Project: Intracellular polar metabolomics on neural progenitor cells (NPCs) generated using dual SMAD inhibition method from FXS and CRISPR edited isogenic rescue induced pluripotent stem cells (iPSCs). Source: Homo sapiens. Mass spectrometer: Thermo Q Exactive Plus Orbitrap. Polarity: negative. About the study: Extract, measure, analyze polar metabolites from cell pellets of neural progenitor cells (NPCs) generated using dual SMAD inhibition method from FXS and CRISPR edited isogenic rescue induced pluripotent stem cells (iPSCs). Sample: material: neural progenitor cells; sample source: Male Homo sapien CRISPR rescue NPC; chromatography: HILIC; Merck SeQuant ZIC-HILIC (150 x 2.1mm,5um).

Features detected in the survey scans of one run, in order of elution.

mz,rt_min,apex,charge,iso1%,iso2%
82.945,0.20,8.0e4,-,-,-
217.073,0.28,8.9e4,-,-,-
92.032,0.30,1.2e5,-,-,-
158.054,0.30,9.9e4,-,-,-
106.036,0.30,9.0e4,-,-,-
197.082,0.30,8.0e4,-,-,-
216.052,0.30,8.0e4,-,-,-
133.051,0.37,8.5e5,-,-,-
215.093,0.37,1.0e5,-,-,-
115.029,0.37,8.6e4,-,-,-
113.023,0.47,8.3e5,1,5,-
76.003,0.47,3.7e5,-,-,-
100.998,0.47,1.3e5,-,-,-
125.071,0.47,9.7e4,-,-,-
94.040,0.47,8.8e4,-,-,-
165.041,0.47,8.8e4,-,-,-
115.014,0.47,8.3e4,-,-,-
141.029,0.47,8.1e4,-,-,-
121.028,0.49,1.7e5,-,-,-
79.029,0.49,8.3e4,-,-,-
118.926,0.59,9.4e4,-,-,-
201.089,0.61,1.3e5,-,-,-
172.051,0.61,1.1e5,-,-,-
180.077,0.61,9.8e4,-,-,-
144.019,0.61,9.6e4,-,-,-
121.059,0.61,9.2e4,-,-,-
96.968,0.61,8.9e4,-,-,-
174.041,0.61,8.9e4,-,-,-
158.054,0.61,8.4e4,-,-,-
126.030,0.61,8.3e4,-,-,-
76.003,0.64,3.1e5,-,-,-
92.032,0.64,8.0e4,-,-,-
113.023,0.66,8.1e5,-,-,-
116.958,0.66,8.9e4,-,-,-
125.071,0.83,9.8e4,-,-,-
135.038,0.83,8.7e4,-,-,-
149.054,0.83,8.6e4,-,-,-
73.016,0.83,8.4e4,-,-,-
133.051,0.85,9.6e5,1,6,-
76.003,0.85,3.8e5,-,-,-
94.040,0.85,1.0e5,-,-,-
127.003,0.85,9.2e4,-,-,-
158.054,0.85,9.1e4,-,-,-
197.082,0.85,8.3e4,-,-,-
121.028,0.90,1.8e5,-,-,-
168.049,0.90,8.1e4,-,-,-
134.041,0.90,8.1e4,-,-,-
99.924,0.92,8.0e4,-,-,-
100.998,1.00,8.8e4,-,-,-
113.023,1.14,9.0e5,-,-,-
108.019,1.17,7.0e5,-,-,-
76.003,1.17,3.7e5,-,-,-
161.082,1.17,3.3e5,-,-,-
94.003,1.17,3.0e5,-,-,-
98.035,1.17,2.1e5,-,-,-
147.030,1.17,1.9e5,-,-,-
97.003,1.17,1.9e5,-,-,-
151.061,1.17,1.8e5,-,-,-
155.035,1.17,1.5e5,-,-,-
94.040,1.17,1.5e5,-,-,-
185.046,1.17,1.4e5,-,-,-
140.045,1.17,1.4e5,-,-,-
108.032,1.17,1.4e5,-,-,-
115.014,1.17,1.3e5,-,-,-
182.046,1.17,1.3e5,-,-,-
189.041,1.17,1.2e5,-,-,-
170.046,1.17,1.2e5,-,-,-
158.054,1.17,1.2e5,-,-,-
135.038,1.17,1.1e5,-,-,-
172.070,1.17,1.1e5,-,-,-
218.104,1.17,1.1e5,-,-,-
178.073,1.17,1.1e5,-,-,-
155.045,1.17,1.0e5,-,-,-
149.082,1.17,9.8e4,-,-,-
95.060,1.17,9.7e4,-,-,-
217.073,1.17,9.5e4,-,-,-
187.073,1.17,9.2e4,-,-,-
132.039,1.17,8.9e4,-,-,-
122.043,1.17,8.7e4,-,-,-
190.061,1.17,8.6e4,-,-,-
206.068,1.17,8.3e4,-,-,-
227.068,1.17,8.1e4,-,-,-
109.028,1.19,9.3e4,-,-,-
149.054,1.26,8.0e4,-,-,-
197.082,1.29,8.9e4,-,-,-
125.071,1.38,8.5e4,-,-,-
82.945,1.38,8.0e4,-,-,-
187.073,1.41,1.0e5,-,-,-
123.066,1.41,9.6e4,-,-,-
76.987,1.41,9.4e4,-,-,-
187.081,1.41,8.6e4,-,-,-
73.016,1.41,8.4e4,-,-,-
146.045,1.41,8.2e4,-,-,-
172.051,1.50,1.0e5,-,-,-
115.029,1.50,8.0e4,-,-,-
210.931,1.53,1.0e5,-,-,-
133.013,1.55,5.6e5,-,-,-
164.034,1.57,8.6e4,-,-,-
134.041,1.57,8.1e4,-,-,-
137.046,1.60,1.1e5,-,-,-
